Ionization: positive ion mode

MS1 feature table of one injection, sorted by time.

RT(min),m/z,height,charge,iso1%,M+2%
6.44,372.347,7.4e3,-,-,-
6.44,629.313,2.6e4,1,24,-
6.44,308.293,1.0e4,1,23,-
6.44,531.291,6.5e3,2,48,-
6.44,539.781,5.7e3,-,-,-
6.44,612.321,5.2e3,-,-,-
6.44,645.281,5.0e3,-,-,-
6.45,322.631,2.8e4,2,33,-
6.45,623.297,2.0e4,1,30,-
6.45,544.761,1.3e4,-,-,-
6.45,314.643,1.2e4,2,41,-
6.45,512.317,1.1e4,2,76,-
6.45,644.262,6.3e3,-,-,-
6.45,778.938,4.7e3,-,-,-
6.45,368.349,4.0e3,-,-,-
6.45,528.363,1.3e4,-,-,-
6.45,422.302,8.4e3,-,-,-
6.45,512.816,8.4e3,2,51,-
6.45,331.123,6.7e3,-,-,-
6.45,331.625,6.1e3,-,-,-
6.45,489.772,4.3e3,-,-,-
6.46,478.783,1.8e4,-,-,-
6.46,590.329,1.2e4,1,39,27
6.46,282.652,1.2e4,2,29,-
6.46,805.002,9.5e3,2,94,-
6.46,836.501,6.6e3,2,89,-
6.46,752.502,6.0e3,-,-,-
6.46,470.288,5.8e3,-,-,-
6.46,628.286,5.2e3,-,-,-
6.46,497.744,4.8e3,-,-,-
6.46,583.810,4.7e3,2,63,-
6.46,591.799,4.2e3,-,-,-
6.46,419.247,4.0e3,-,-,-
6.46,289.654,2.7e4,2,31,-
6.46,955.544,2.1e4,1,48,21
6.46,526.892,1.6e4,-,-,-
6.46,373.870,1.3e4,3,56,-
6.46,552.317,1.3e4,2,57,-
6.46,280.959,1.1e4,-,-,-
6.46,550.318,9.3e3,-,-,-
6.46,435.222,8.4e3,-,-,-
6.46,290.638,8.0e3,2,34,-
6.46,331.620,7.2e3,-,-,-
6.46,757.923,6.9e3,1,50,-
6.46,288.638,6.1e3,-,-,-
6.46,917.593,5.4e3,1,48,-
6.46,304.628,4.2e3,-,-,-
6.47,524.162,3.2e4,-,-,-
6.47,801.998,2.5e4,2,86,-
6.47,184.072,2.5e4,-,-,-
6.47,533.843,2.0e4,2,32,-
6.47,533.343,1.7e4,-,-,-
6.47,802.996,9.6e3,-,-,-
6.47,271.650,9.4e3,-,-,-
6.47,550.311,9.4e3,1,50,-
6.47,805.500,8.6e3,2,74,-
6.47,508.782,6.2e3,-,-,-
6.47,998.086,6.0e3,-,-,-
6.47,794.509,5.2e3,2,66,-
6.47,794.007,5.1e3,2,96,-
6.47,368.547,4.3e3,-,-,-
6.47,240.622,4.0e3,-,-,-
6.47,491.310,3.2e4,2,62,-
6.47,420.286,2.5e4,1,22,-
6.47,717.945,2.0e4,2,76,-
6.47,518.775,1.3e4,-,-,-
6.47,508.287,1.3e4,-,-,-
6.47,364.261,1.2e4,1,23,-
6.47,770.960,1.1e4,2,92,-
6.47,736.916,1.1e4,2,90,-
6.47,759.967,9.4e3,-,-,-
6.47,562.313,8.5e3,1,24,-
6.47,509.283,7.1e3,2,38,-
6.47,395.255,7.0e3,-,-,-
6.47,499.531,5.5e3,-,-,-
6.47,608.315,5.4e3,-,-,-
6.47,870.488,4.9e3,1,45,-
6.47,501.298,4.7e3,2,53,-
6.47,159.945,4.6e3,-,-,-
6.47,810.444,4.4e3,2,81,-
6.47,779.448,4.1e3,-,-,-
6.48,439.798,2.9e4,-,-,-
6.48,913.533,2.3e4,1,46,21
6.48,417.236,2.0e4,1,23,-
6.48,510.287,1.2e4,2,61,-
6.48,477.780,1.0e4,-,-,-
6.48,875.585,9.8e3,1,46,-
6.48,290.152,8.8e3,-,-,-
6.48,981.616,8.8e3,1,60,33
6.48,507.286,7.5e3,-,-,-
6.48,476.746,7.4e3,-,-,-
6.48,521.830,6.7e3,-,-,-
6.48,728.931,6.1e3,2,89,-
6.48,897.560,5.2e3,1,60,-
6.48,578.274,5.0e3,-,-,-
6.48,487.743,4.9e3,-,-,-
6.48,415.191,4.9e3,-,-,-
6.48,460.499,4.7e3,-,-,-
6.48,496.215,4.6e3,-,-,-
6.48,482.583,4.4e3,-,-,-
